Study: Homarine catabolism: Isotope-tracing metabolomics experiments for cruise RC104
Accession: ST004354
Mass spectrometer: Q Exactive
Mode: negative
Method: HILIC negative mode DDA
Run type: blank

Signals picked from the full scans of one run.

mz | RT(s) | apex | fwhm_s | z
253.0715 | 112 | 1.2e4 | 19 | -
329.1237 | 113 | 3.2e4 | 18 | -
225.0761 | 113 | 2.8e4 | 15 | -
133.9435 | 113 | 1.7e4 | 63 | -
87.0074 | 113 | 1.3e4 | 77 | -
312.0110 | 113 | 1.2e4 | 9 | -
147.0665 | 115 | 6.3e4 | 7 | -
159.0836 | 115 | 5.1e4 | 25 | -
273.0978 | 115 | 3.6e4 | 28 | -
144.0556 | 115 | 3.6e4 | 19 | -
146.0712 | 115 | 3.0e4 | 8 | -
90.0084 | 115 | 2.7e4 | 11 | -
119.0602 | 115 | 2.3e4 | 15 | -
117.0908 | 115 | 2.2e4 | 26 | -
421.1710 | 115 | 2.0e4 | 17 | -
161.0822 | 115 | 1.9e4 | 27 | -
95.0601 | 115 | 1.8e4 | 102 | -
158.9553 | 115 | 1.4e4 | 34 | -
143.0702 | 115 | 1.4e4 | 11 | -
173.1174 | 115 | 1.4e4 | 12 | -
163.0616 | 116 | 5.6e4 | 11 | -
333.1188 | 116 | 3.4e4 | 16 | -
265.1572 | 116 | 1.3e4 | 32 | -
451.1818 | 116 | 1.2e4 | 15 | -
141.0910 | 116 | 1.2e4 | 35 | -
207.0292 | 118 | 1.9e4 | 37 | -
135.0440 | 118 | 1.4e4 | 37 | -
158.0461 | 118 | 1.2e4 | 12 | -
257.1027 | 118 | 1.1e4 | 25 | -
242.1758 | 119 | 2.2e4 | 17 | -
209.0072 | 120 | 3.3e4 | 25 | -
213.0549 | 120 | 1.2e4 | 12 | -
96.9870 | 120 | 1.2e4 | 43 | -
61.0265 | 122 | 1.4e4 | 21 | -
281.1029 | 122 | 1.3e4 | 25 | -
287.1134 | 123 | 1.7e4 | 17 | -
95.9843 | 123 | 1.2e4 | 11 | -
123.9008 | 124 | 5.1e4 | 305 | -
171.1017 | 124 | 4.0e4 | 27 | -
319.1030 | 124 | 2.4e4 | 15 | -
216.0883 | 124 | 1.4e4 | 11 | -
61.1148 | 126 | 7.9e4 | 8 | -
375.1292 | 126 | 5.0e4 | 17 | -
125.8990 | 126 | 2.6e4 | 11 | -
94.9641 | 126 | 2.2e4 | 16 | -
107.9329 | 126 | 1.9e4 | 28 | -
145.0859 | 126 | 1.8e4 | 33 | -
61.0364 | 126 | 1.8e4 | 9 | -
221.0814 | 126 | 1.3e4 | 9 | -
115.0500 | 126 | 1.3e4 | 11 | -
166.0611 | 126 | 1.3e4 | 9 | -
119.0238 | 126 | 1.3e4 | 8 | -
199.0064 | 127 | 6.0e4 | 22 | -
255.0870 | 127 | 4.7e4 | 17 | -
61.0178 | 127 | 3.2e4 | 11 | -
217.0415 | 127 | 2.0e4 | 12 | -
171.1130 | 127 | 1.7e4 | 9 | -
193.0498 | 127 | 1.6e4 | 47 | -
183.1018 | 127 | 1.6e4 | 29 | -
215.0820 | 127 | 1.6e4 | 24 | -
61.0030 | 127 | 1.4e4 | 11 | -
141.0002 | 128 | 7.2e4 | 24 | -
171.0665 | 128 | 6.0e4 | 7 | -
131.0351 | 128 | 5.9e4 | 19 | -
159.0666 | 128 | 5.2e4 | 12 | -
179.0374 | 128 | 4.2e4 | 20 | -
172.0619 | 128 | 3.5e4 | 11 | -
138.0185 | 128 | 3.2e4 | 26 | -
116.0241 | 128 | 2.1e4 | 16 | -
110.0234 | 128 | 2.0e4 | 13 | -
162.0776 | 128 | 1.8e4 | 33 | -
133.0395 | 128 | 1.8e4 | 24 | -
160.0506 | 128 | 1.6e4 | 27 | -
94.9125 | 128 | 1.3e4 | 28 | -
135.0300 | 128 | 1.3e4 | 16 | -
105.0544 | 130 | 4.1e4 | 17 | -
376.1327 | 130 | 1.5e4 | 12 | -
155.0342 | 130 | 1.2e4 | 16 | -
114.9335 | 130 | 1.2e4 | 41 | -
193.1074 | 131 | 4.8e4 | 20 | -
212.0255 | 131 | 1.6e4 | 71 | -
126.9038 | 131 | 1.3e4 | 12 | -
211.2787 | 132 | 4.8e4 | 28 | -
153.0182 | 132 | 1.7e4 | 13 | -
227.0556 | 132 | 1.7e4 | 9 | -
305.1238 | 134 | 6.9e4 | 11 | -
188.0920 | 134 | 2.1e4 | 41 | -
61.0035 | 134 | 1.4e4 | 31 | -
164.0819 | 134 | 1.4e4 | 13 | -
474.2850 | 134 | 1.4e4 | 25 | -
105.9346 | 135 | 3.5e4 | 68 | -
61.0023 | 135 | 2.1e4 | 126 | -
173.0070 | 135 | 2.0e4 | 17 | -
163.0391 | 135 | 1.2e4 | 13 | -
213.0429 | 136 | 5.9e4 | 9 | -
149.0597 | 136 | 3.3e4 | 16 | -
172.0145 | 136 | 3.1e4 | 16 | -
112.9843 | 136 | 2.8e4 | 31 | -
373.0807 | 136 | 2.5e4 | 12 | -
93.0000 | 136 | 1.7e4 | 16 | -
93.0176 | 136 | 1.5e4 | 16 | -
152.0343 | 136 | 1.2e4 | 9 | -
351.1021 | 138 | 2.5e4 | 8 | -
92.0203 | 138 | 2.0e4 | 13 | -
223.0606 | 138 | 1.5e4 | 13 | -
337.1503 | 138 | 1.4e4 | 7 | -
107.0489 | 138 | 1.4e4 | 38 | -
115.0055 | 138 | 1.3e4 | 11 | -
94.0366 | 138 | 1.2e4 | 15 | -
180.0326 | 139 | 4.0e4 | 17 | -
241.0712 | 139 | 3.3e4 | 20 | -
155.0703 | 139 | 1.5e4 | 41 | -
120.0078 | 140 | 2.9e4 | 9 | -
297.0281 | 140 | 1.5e4 | 19 | -
169.0132 | 140 | 1.3e4 | 17 | -
291.1084 | 142 | 6.4e4 | 7 | -
245.1026 | 142 | 5.8e4 | 9 | -
363.1296 | 142 | 5.1e4 | 8 | -
135.0440 | 142 | 5.1e4 | 7 | -
131.0702 | 142 | 4.8e4 | 8 | -
157.0860 | 142 | 4.2e4 | 10 | -
224.9845 | 142 | 3.9e4 | 29 | -
225.1603 | 142 | 2.8e4 | 13 | -
217.0709 | 142 | 2.6e4 | 19 | -
185.0447 | 142 | 2.4e4 | 12 | -
269.0666 | 142 | 2.4e4 | 7 | -
183.0656 | 142 | 1.6e4 | 11 | -
125.0596 | 142 | 1.6e4 | 9 | -
111.0439 | 142 | 1.5e4 | 27 | -
173.1174 | 142 | 1.5e4 | 7 | -
403.1606 | 142 | 1.5e4 | 8 | -
133.0283 | 142 | 1.5e4 | 7 | -
351.1293 | 143 | 6.2e4 | 5 | -
321.1187 | 143 | 4.7e4 | 5 | -
187.0603 | 143 | 4.3e4 | 9 | -
201.0762 | 143 | 4.3e4 | 5 | -
259.0821 | 143 | 3.9e4 | 8 | -
143.0703 | 143 | 3.6e4 | 7 | -
238.1274 | 143 | 3.5e4 | 9 | -
169.0497 | 143 | 3.3e4 | 5 | -
74.9895 | 143 | 2.8e4 | 13 | -
185.0814 | 143 | 2.4e4 | 7 | -
243.0871 | 143 | 2.4e4 | 9 | -
215.0553 | 143 | 2.2e4 | 19 | -
97.0282 | 143 | 2.0e4 | 16 | -
261.0978 | 143 | 2.0e4 | 10 | -
127.0753 | 143 | 2.0e4 | 20 | -
337.1050 | 143 | 2.0e4 | 5 | -
169.0861 | 143 | 1.8e4 | 5 | -
151.0390 | 143 | 1.6e4 | 44 | -
61.0203 | 143 | 1.3e4 | 25 | -
167.0704 | 143 | 1.2e4 | 8 | -
61.0167 | 144 | 6.0e4 | 12 | -
137.0233 | 144 | 3.9e4 | 5 | -
171.0657 | 144 | 3.8e4 | 7 | -
286.0710 | 144 | 2.5e4 | 9 | -
159.1017 | 144 | 2.5e4 | 9 | -
97.0646 | 144 | 2.2e4 | 4 | -
177.0184 | 144 | 2.1e4 | 12 | -
215.0919 | 144 | 1.8e4 | 31 | -
229.0712 | 144 | 1.6e4 | 21 | -
175.0015 | 144 | 1.6e4 | 16 | -
141.0183 | 144 | 1.5e4 | 7 | -
115.0500 | 144 | 1.5e4 | 87 | -
143.0342 | 144 | 1.4e4 | 5 | -
203.0554 | 146 | 5.3e4 | 11 | -
245.0663 | 146 | 5.0e4 | 38 | -
209.0447 | 146 | 4.2e4 | 11 | -
118.9408 | 146 | 2.4e4 | 33 | -
75.9933 | 146 | 1.7e4 | 30 | -
76.0027 | 146 | 1.4e4 | 14 | -
211.7864 | 146 | 1.2e4 | 21 | -
212.3615 | 146 | 1.2e4 | 28 | -
136.0504 | 147 | 7.9e4 | 14 | -
134.0348 | 147 | 7.8e4 | 12 | -
163.0615 | 147 | 7.1e4 | 7 | -
131.0351 | 147 | 6.8e4 | 11 | -
118.0398 | 147 | 6.7e4 | 13 | -
68.0129 | 147 | 6.1e4 | 5 | -
147.0665 | 147 | 5.3e4 | 14 | -
108.0191 | 147 | 5.0e4 | 9 | -
211.2789 | 147 | 4.0e4 | 21 | -
108.0554 | 147 | 3.8e4 | 7 | -
175.0617 | 147 | 3.6e4 | 16 | -
177.0772 | 147 | 3.2e4 | 17 | -
93.0081 | 147 | 3.0e4 | 12 | -
125.0344 | 147 | 2.9e4 | 12 | -
152.0455 | 147 | 2.2e4 | 10 | -
133.0395 | 147 | 1.7e4 | 16 | -
166.0612 | 147 | 1.6e4 | 8 | -
94.9125 | 147 | 1.6e4 | 31 | -
114.9005 | 147 | 1.3e4 | 38 | -
120.0191 | 147 | 1.3e4 | 13 | -
96.9105 | 147 | 1.2e4 | 20 | -
118.0034 | 148 | 5.2e4 | 12 | -
159.0666 | 148 | 4.5e4 | 12 | -
66.0085 | 148 | 4.4e4 | 6 | -
135.0664 | 148 | 4.0e4 | 15 | -
149.0458 | 148 | 3.9e4 | 5 | -
157.0510 | 148 | 3.6e4 | 9 | -
111.0187 | 148 | 3.2e4 | 8 | -
121.0031 | 148 | 2.7e4 | 13 | -
123.0187 | 148 | 2.6e4 | 12 | -
189.0773 | 148 | 2.5e4 | 10 | -
150.0298 | 148 | 2.5e4 | 17 | -
96.0078 | 148 | 2.3e4 | 14 | -
161.0459 | 148 | 2.1e4 | 6 | -
190.0727 | 148 | 1.9e4 | 17 | -
160.0506 | 148 | 1.9e4 | 14 | -
200.0933 | 148 | 1.8e4 | 20 | -
138.0298 | 148 | 1.8e4 | 19 | -
101.0231 | 148 | 1.7e4 | 11 | -
216.0883 | 148 | 1.4e4 | 16 | -
135.0301 | 148 | 1.3e4 | 13 | -
207.9442 | 148 | 1.2e4 | 28 | -
246.9294 | 150 | 3.6e4 | 28 | -
169.0973 | 150 | 3.0e4 | 37 | -
74.9925 | 151 | 7.7e4 | 41 | -
61.0169 | 151 | 7.5e4 | 25 | -
140.9644 | 151 | 4.3e4 | 71 | -
180.9572 | 151 | 3.9e4 | 37 | -
211.9115 | 151 | 2.8e4 | 27 | -
198.0779 | 151 | 2.4e4 | 30 | -
134.8935 | 151 | 1.9e4 | 17 | -
165.0772 | 151 | 1.8e4 | 12 | -
294.9032 | 152 | 6.2e4 | 46 | -
103.9976 | 152 | 1.8e4 | 34 | -
76.9901 | 152 | 1.3e4 | 43 | -
171.0667 | 153 | 5.6e4 | 9 | -
157.0509 | 153 | 4.5e4 | 7 | -
162.0663 | 153 | 3.9e4 | 14 | -
90.0084 | 153 | 3.2e4 | 10 | -
144.0556 | 153 | 3.1e4 | 15 | -
119.0238 | 153 | 2.6e4 | 30 | -
172.0619 | 153 | 2.2e4 | 14 | -
162.0775 | 153 | 2.2e4 | 16 | -
272.0184 | 153 | 2.1e4 | 51 | -
164.0819 | 153 | 2.1e4 | 14 | -
89.0132 | 153 | 1.5e4 | 33 | -
164.0455 | 153 | 1.4e4 | 13 | -
143.9145 | 155 | 2.4e4 | 23 | -
162.9019 | 155 | 1.6e4 | 30 | -
109.0093 | 156 | 7.9e4 | 26 | -
156.9421 | 156 | 1.8e4 | 40 | -
94.9917 | 156 | 1.2e4 | 12 | -
117.9274 | 157 | 5.3e4 | 33 | -
98.9545 | 157 | 3.6e4 | 25 | -
99.9245 | 157 | 3.0e4 | 31 | -
212.1228 | 157 | 1.6e4 | 63 | -
186.1128 | 159 | 1.7e4 | 13 | -
117.0544 | 159 | 1.6e4 | 83 | -
164.0343 | 159 | 1.6e4 | 41 | -
170.9959 | 159 | 1.2e4 | 17 | -
61.0359 | 160 | 3.2e4 | 8 | -
133.0858 | 160 | 2.2e4 | 34 | -
189.0172 | 160 | 2.1e4 | 17 | -
194.9050 | 161 | 4.2e4 | 38 | -
114.9328 | 161 | 2.4e4 | 27 | -
76.9867 | 161 | 2.0e4 | 22 | -
211.7862 | 161 | 1.3e4 | 12 | -
211.2792 | 163 | 5.3e4 | 6 | -
212.0168 | 163 | 4.0e4 | 42 | -
158.9337 | 163 | 1.5e4 | 31 | -
212.3615 | 163 | 1.2e4 | 11 | -
128.0341 | 164 | 1.5e4 | 33 | -
212.1322 | 165 | 3.6e4 | 17 | -
118.9256 | 165 | 1.5e4 | 41 | -
130.0398 | 166 | 7.2e4 | 13 | -
171.0667 | 166 | 5.5e4 | 17 | -
131.0351 | 166 | 4.9e4 | 14 | -
138.0661 | 166 | 4.6e4 | 21 | -
157.0510 | 166 | 4.1e4 | 10 | -
121.0395 | 166 | 2.7e4 | 14 | -
135.0552 | 166 | 1.8e4 | 39 | -
161.0822 | 166 | 1.7e4 | 21 | -
161.0458 | 166 | 1.6e4 | 16 | -
116.0242 | 166 | 1.4e4 | 11 | -
61.0095 | 166 | 1.3e4 | 9 | -
191.0929 | 166 | 1.2e4 | 9 | -
202.0726 | 166 | 1.2e4 | 11 | -
94.0285 | 168 | 2.5e4 | 29 | -
110.0428 | 168 | 1.8e4 | 20 | -
273.9168 | 168 | 1.2e4 | 9 | -
105.0544 | 168 | 1.2e4 | 13 | -
126.9860 | 169 | 1.7e4 | 8 | -
101.0343 | 169 | 1.2e4 | 34 | -
211.2784 | 171 | 4.7e4 | 7 | -
139.0501 | 171 | 1.2e4 | 45 | -
95.9844 | 171 | 1.1e4 | 89 | -
95.0237 | 172 | 4.4e4 | 34 | -
156.9954 | 172 | 2.4e4 | 15 | -
123.0188 | 172 | 1.8e4 | 20 | -
350.8695 | 172 | 1.6e4 | 22 | -
112.9843 | 172 | 1.5e4 | 53 | -
114.9350 | 172 | 1.4e4 | 37 | -
122.0316 | 172 | 1.2e4 | 13 | -
157.0510 | 173 | 3.5e4 | 7 | -
127.0501 | 173 | 2.2e4 | 13 | -
160.9533 | 173 | 1.6e4 | 43 | -
98.0347 | 173 | 1.5e4 | 38 | -
146.0349 | 173 | 1.5e4 | 31 | -
160.0506 | 173 | 1.4e4 | 17 | -
132.0191 | 173 | 1.2e4 | 43 | -
152.9852 | 174 | 5.2e4 | 38 | -
312.0109 | 174 | 1.7e4 | 87 | -
141.0002 | 176 | 7.2e4 | 28 | -
211.0664 | 177 | 1.6e4 | 25 | -
222.9141 | 180 | 1.5e4 | 32 | -
61.1149 | 185 | 7.8e4 | 6 | -
74.9925 | 185 | 5.3e4 | 50 | -
211.2786 | 185 | 4.2e4 | 6 | -
157.0106 | 185 | 1.5e4 | 12 | -
131.0350 | 186 | 4.1e4 | 10 | -
89.0131 | 186 | 1.7e4 | 6 | -
127.0025 | 188 | 2.8e4 | 29 | -
117.0908 | 188 | 1.5e4 | 12 | -
101.0343 | 188 | 1.3e4 | 26 | -
157.0860 | 188 | 1.3e4 | 42 | -
63.9912 | 188 | 1.2e4 | 20 | -
121.0507 | 189 | 5.5e4 | 12 | -
212.1308 | 189 | 4.5e4 | 28 | -
61.0256 | 189 | 1.9e4 | 6 | -
156.0557 | 189 | 1.3e4 | 14 | -
166.0612 | 189 | 1.1e4 | 9 | -
107.0431 | 190 | 7.2e4 | 47 | -
131.0351 | 190 | 4.4e4 | 20 | -
76.9867 | 190 | 2.4e4 | 40 | -
198.0778 | 190 | 2.0e4 | 14 | -
90.0084 | 190 | 2.0e4 | 18 | -
215.0820 | 190 | 1.8e4 | 83 | -
161.0459 | 190 | 1.3e4 | 14 | -
61.0187 | 192 | 2.1e4 | 10 | -
222.9141 | 192 | 1.5e4 | 12 | -
61.0168 | 193 | 7.3e4 | 9 | -
212.8741 | 193 | 5.1e4 | 24 | -
273.9167 | 193 | 1.4e4 | 18 | -
212.1325 | 194 | 3.3e4 | 16 | -
182.9304 | 194 | 1.3e4 | 50 | -
185.0446 | 195 | 1.3e4 | 33 | -
141.0002 | 197 | 7.4e4 | 25 | -
88.0027 | 197 | 1.6e4 | 22 | -
212.0173 | 198 | 4.2e4 | 43 | -
221.1539 | 199 | 7.9e4 | 79 | -
265.1572 | 199 | 1.4e4 | 52 | -
127.0499 | 201 | 1.2e4 | 19 | -
212.0256 | 202 | 1.8e4 | 26 | -
118.0398 | 204 | 6.0e4 | 10 | -
186.0776 | 204 | 3.8e4 | 8 | -
171.0667 | 204 | 3.7e4 | 28 | -
189.0773 | 204 | 2.0e4 | 18 | -
173.0824 | 204 | 1.9e4 | 19 | -
107.0367 | 204 | 1.6e4 | 55 | -
198.0779 | 204 | 1.5e4 | 30 | -
162.0775 | 204 | 1.3e4 | 36 | -
164.0819 | 204 | 1.2e4 | 27 | -
124.0504 | 205 | 5.7e4 | 10 | -
66.0084 | 205 | 2.4e4 | 10 | -
61.0255 | 205 | 1.8e4 | 33 | -
109.0758 | 205 | 1.3e4 | 14 | -
108.0554 | 206 | 3.1e4 | 8 | -
84.0441 | 206 | 1.3e4 | 47 | -
153.0182 | 208 | 2.5e4 | 24 | -
61.0364 | 208 | 2.4e4 | 9 | -
211.7863 | 208 | 1.8e4 | 28 | -
149.0458 | 208 | 1.8e4 | 37 | -
83.0125 | 208 | 1.5e4 | 20 | -
108.0384 | 208 | 1.5e4 | 12 | -
116.0241 | 208 | 1.4e4 | 28 | -
129.0545 | 209 | 2.8e4 | 16 | -
61.9980 | 210 | 3.4e4 | 26 | -
61.0139 | 210 | 1.7e4 | 54 | -
69.0081 | 211 | 1.7e4 | 16 | -
98.0347 | 211 | 1.6e4 | 27 | -
84.0271 | 211 | 1.6e4 | 40 | -
127.0500 | 211 | 1.2e4 | 24 | -
156.9953 | 213 | 1.3e4 | 13 | -
248.9728 | 214 | 1.6e4 | 52 | -
94.0285 | 214 | 1.2e4 | 17 | -
61.0168 | 215 | 6.0e4 | 18 | -
109.0282 | 215 | 1.6e4 | 28 | -
156.0556 | 215 | 1.6e4 | 28 | -
294.1788 | 215 | 1.2e4 | 13 | -
61.1149 | 218 | 7.5e4 | 11 | -
211.2778 | 218 | 4.2e4 | 7 | -
110.0428 | 218 | 1.2e4 | 21 | -
138.0297 | 220 | 1.6e4 | 16 | -
216.0757 | 220 | 1.2e4 | 18 | -
143.0338 | 221 | 2.6e4 | 28 | -
88.0026 | 221 | 1.2e4 | 10 | -
474.2854 | 222 | 1.2e4 | 26 | -
145.0131 | 223 | 3.0e4 | 17 | -
173.0446 | 223 | 2.4e4 | 26 | -
169.9278 | 223 | 1.5e4 | 78 | -
215.0552 | 225 | 4.7e4 | 38 | -
211.2786 | 225 | 4.5e4 | 13 | -
186.1128 | 225 | 1.7e4 | 20 | -
168.9985 | 225 | 1.7e4 | 29 | -
136.9902 | 226 | 6.0e4 | 23 | -
238.1273 | 226 | 2.0e4 | 106 | -
87.0074 | 226 | 1.6e4 | 36 | -
